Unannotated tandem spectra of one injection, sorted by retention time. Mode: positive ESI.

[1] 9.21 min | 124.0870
124.087|100.00;124.063|12.07;123.090|11.46;123.069|3.91

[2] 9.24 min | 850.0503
808.003|100.00;850.059|41.92;809.008|28.54;563.957|13.09;553.999|8.72;807.870|7.34;371.107|7.14;676.002|7.04;328.945|6.54;807.752|6.24;360.913|6.14;409.285|6.14;583.986|5.85;636.943|5.75

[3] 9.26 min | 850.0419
807.999|100.00;809.001|37.62;850.035|30.40;807.933|20.21;675.998|13.01;224.060|11.60;236.956|10.66;245.931|10.50;328.950|10.50;676.983|9.72;299.933|9.41;564.918|9.09;451.940|8.78;303.948|8.62

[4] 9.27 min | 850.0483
807.994|100.00;850.054|45.36;809.013|30.49;695.981|23.36;319.941|22.78;808.967|19.12;118.090|17.76;675.962|16.41;317.936|15.06;212.920|12.94;462.015|12.94;471.963|12.55;847.546|11.97;227.924|11.20

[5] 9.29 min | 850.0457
808.001|100.00;850.053|44.19;809.002|23.69;675.980|17.15;543.952|14.97;807.929|14.10;807.833|13.51;655.988|13.37;694.000|12.65;233.173|11.48;291.226|11.05;299.057|10.47;563.972|10.32;271.943|10.17

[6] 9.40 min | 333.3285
333.325|100.00;331.197|27.71;121.097|12.99;195.088|9.95;109.047|9.52;318.309|9.31;314.162|8.87

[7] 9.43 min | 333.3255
333.322|100.00;285.253|16.15;203.095|11.33;294.025|9.63;331.217|9.63;251.151|9.35

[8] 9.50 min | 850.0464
355.066|100.00;371.101|88.23;808.000|86.38;850.048|49.58;445.123|44.24;299.062|39.75;372.099|32.86;373.097|28.34;285.010|26.93;267.000|20.64;356.069|20.52;223.061|18.98;675.992|17.55;359.033|16.60

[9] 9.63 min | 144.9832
144.981|100.00;121.964|45.09

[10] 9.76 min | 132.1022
132.101|100.00;132.327|5.55

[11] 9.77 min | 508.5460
508.545|100.00;284.297|15.77;256.259|9.56;282.273|7.64;255.261|6.15;271.273|5.83;254.244|5.65;281.292|5.65;132.109|5.46;255.244|4.90;314.333|3.97;377.234|3.91;363.159|3.72;261.074|3.48

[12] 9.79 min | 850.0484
808.001|100.00;850.055|48.80;808.979|18.48;675.972|16.27;543.997|15.16;563.974|15.16;579.517|12.76;339.933|10.35;175.986|10.17;469.964|10.17;431.939|9.80;743.373|9.43;413.948|9.24;245.938|9.06

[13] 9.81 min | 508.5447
508.542|100.00;256.258|11.25;334.157|3.02;269.997|2.96;506.526|2.71;301.152|2.66;497.095|2.61;278.143|2.46;299.295|2.46;157.099|2.36;247.871|2.16;432.036|2.06;505.426|2.01;282.283|1.81

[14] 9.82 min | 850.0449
808.004|100.00;675.985|18.49;544.962|18.08;808.991|17.40;543.962|11.92;809.031|10.55;789.986|9.59;197.141|8.76;299.845|8.76;298.923|8.63;807.901|8.50;451.946|8.36;563.985|8.22;523.960|7.81

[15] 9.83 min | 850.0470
808.004|100.00;807.919|35.30;850.046|31.62;563.964|26.98;675.965|24.40;299.918|20.70;319.945|12.94;330.976|12.20;359.951|11.46;227.929|10.91;809.010|10.91;225.927|10.35;267.071|9.98;636.971|9.98

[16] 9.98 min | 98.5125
88.006|100.00;87.003|62.21;97.007|57.03;77.999|52.59;96.008|45.92;86.987|44.43;78.991|42.97

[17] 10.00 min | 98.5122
87.001|100.00;90.949|60.60;92.952|27.73

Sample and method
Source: Staphylococcus caprae
Acquired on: maXis
This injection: material: bacterial culture supernatant extract; medium: Tryptic Soy Broth; setting: healthy human skin isolate; extract: methanol
Project: Staphylococcus healthy skin isolates
